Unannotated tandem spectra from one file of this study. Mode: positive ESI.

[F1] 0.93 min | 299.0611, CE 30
229.130 999
299.061 186

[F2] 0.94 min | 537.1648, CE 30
73.047 272
91.057 544
149.045 372
167.055 302
229.119 354
229.136 999
262.253 247
263.256 238
281.051 149
282.052 131
282.279 139
283.031 179
284.031 189
299.062 667
300.062 789
344.977 165
345.977 219
416.038 162
504.106 391
519.498 419
520.139 397
537.165 879

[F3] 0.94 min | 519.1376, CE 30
73.047 153
91.057 277
114.073 55
149.045 214
167.055 271
190.071 30
221.084 44
223.063 40
225.043 69
229.127 37
239.095 63
266.999 51
281.051 238
283.030 138
299.061 999
322.077 39
326.966 22
344.976 220
359.028 104
367.993 23
415.036 183
503.107 370
519.138 85

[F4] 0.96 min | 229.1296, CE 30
55.054 93
67.054 140
68.058 101
69.070 106
81.070 142
82.073 94
95.085 179
96.089 223
109.101 96
110.105 103
130.159 87
176.151 179
194.162 116
229.130 999

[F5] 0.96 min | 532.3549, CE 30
91.054 24
119.085 999
120.089 364
133.065 113
134.068 45
229.130 25
263.047 35
319.109 31
375.172 82
398.204 20
412.183 25
431.234 27
487.297 30
532.355 397

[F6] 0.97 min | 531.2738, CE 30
91.054 20
119.085 999
133.065 110
229.116 23
229.120 32
229.122 81
229.125 127
229.130 145
229.135 117
229.139 65
229.142 21
375.172 22
376.176 32
397.201 22
411.180 34
488.300 46

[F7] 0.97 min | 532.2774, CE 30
119.085 999
120.089 373
133.065 111
134.068 40
229.121 32
229.136 59
229.139 30
263.047 44
319.109 43
375.172 114
398.204 23
412.183 27
431.234 42
487.297 43
532.276 565

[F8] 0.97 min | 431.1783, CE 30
57.070 244
229.125 21
229.130 21
229.134 25
229.137 18
263.047 465
319.109 356
375.172 679
401.132 15
415.147 94
416.155 37
431.179 999

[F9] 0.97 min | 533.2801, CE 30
91.054 21
119.085 999
120.089 512
121.092 89
133.065 107
134.068 55
376.175 26
413.186 26
433.154 39
533.280 917

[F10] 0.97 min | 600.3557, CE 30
89.060 38
114.066 999
229.130 100
313.273 25
415.254 21
532.265 32
565.483 20
600.356 111

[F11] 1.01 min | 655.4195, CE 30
188.083 31
203.106 135
229.106 41
229.121 197
229.140 167
229.153 45
259.169 999
526.186 36
582.244 89
637.412 57
638.306 167

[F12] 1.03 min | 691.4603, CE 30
229.107 116
229.129 999
229.150 144
259.169 400
260.172 320

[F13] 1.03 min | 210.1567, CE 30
67.054 191
81.070 421
82.073 191
95.085 334
96.089 246
109.101 119
174.136 187
192.147 110
210.157 999

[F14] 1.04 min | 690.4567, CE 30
188.083 21
203.107 135
229.122 29
229.126 41
229.130 61
229.133 46
229.137 24
259.169 999
599.359 66
637.409 67
655.420 93
690.456 33

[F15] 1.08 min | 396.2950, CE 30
229.136 918
379.269 999
379.305 861

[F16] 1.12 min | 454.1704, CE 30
89.060 8
229.129 47
239.148 7
454.170 999

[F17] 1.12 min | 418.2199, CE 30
119.085 999
120.089 872
121.092 267
122.095 35
175.015 40
229.123 32
229.127 45
229.130 54
229.134 39
229.137 31
229.139 20
331.130 89
387.193 96
418.220 322

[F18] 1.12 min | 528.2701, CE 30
114.066 999
229.126 21
229.130 23
229.134 21
528.270 64

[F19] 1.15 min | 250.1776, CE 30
229.128 324
250.177 999

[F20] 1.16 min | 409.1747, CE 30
95.085 88
210.185 162
229.125 533
229.130 535
229.141 153
375.325 88
392.353 97
409.175 999

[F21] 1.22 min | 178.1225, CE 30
134.096 275
178.123 999

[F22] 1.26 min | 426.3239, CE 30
89.060 566
229.123 999
229.142 474
318.196 477
326.710 262

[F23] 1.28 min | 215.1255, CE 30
95.085 255
215.126 999

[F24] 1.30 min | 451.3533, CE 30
229.130 999
451.353 299

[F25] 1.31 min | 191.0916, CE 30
87.044 999
116.053 375
135.117 482

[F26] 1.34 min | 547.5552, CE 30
89.060 44
229.124 181
229.145 69
323.305 71
547.556 999

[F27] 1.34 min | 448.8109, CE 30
59.049 188
89.060 299
229.125 999
229.144 229

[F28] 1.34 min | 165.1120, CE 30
45.034 999
59.049 743
81.070 279
89.060 548
91.054 284
93.070 462
95.049 403
103.075 329
107.070 261
121.065 753
123.080 276
165.113 540

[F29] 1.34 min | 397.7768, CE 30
59.049 379
89.060 343
229.115 301
229.135 999

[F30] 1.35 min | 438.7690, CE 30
89.060 424
105.070 405
133.086 334
229.124 999
229.141 341
239.149 571
421.352 252

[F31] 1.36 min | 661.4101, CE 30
105.070 999
229.134 683
661.405 685

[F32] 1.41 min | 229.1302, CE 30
100.112 720
173.165 688
184.169 399
229.127 999

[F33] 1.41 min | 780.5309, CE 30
89.060 217
133.086 97
229.130 374
763.506 119
780.530 999

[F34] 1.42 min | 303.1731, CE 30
229.124 181
229.144 79
303.177 999

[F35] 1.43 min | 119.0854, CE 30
59.060 426
91.054 178
119.086 999

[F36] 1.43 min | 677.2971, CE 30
89.060 56
229.122 42
229.134 150
229.137 62
409.175 82
621.233 63
677.297 999

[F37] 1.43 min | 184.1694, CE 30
83.085 185
184.170 999

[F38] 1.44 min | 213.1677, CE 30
213.102 396
213.168 999

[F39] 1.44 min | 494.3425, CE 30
89.060 269
229.110 193
229.121 760
229.131 999
229.141 554
250.178 979
251.181 869
266.172 583
267.176 519

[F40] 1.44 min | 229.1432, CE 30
67.054 768
81.070 200
109.101 793
155.107 192
173.117 362
184.170 278
229.145 999
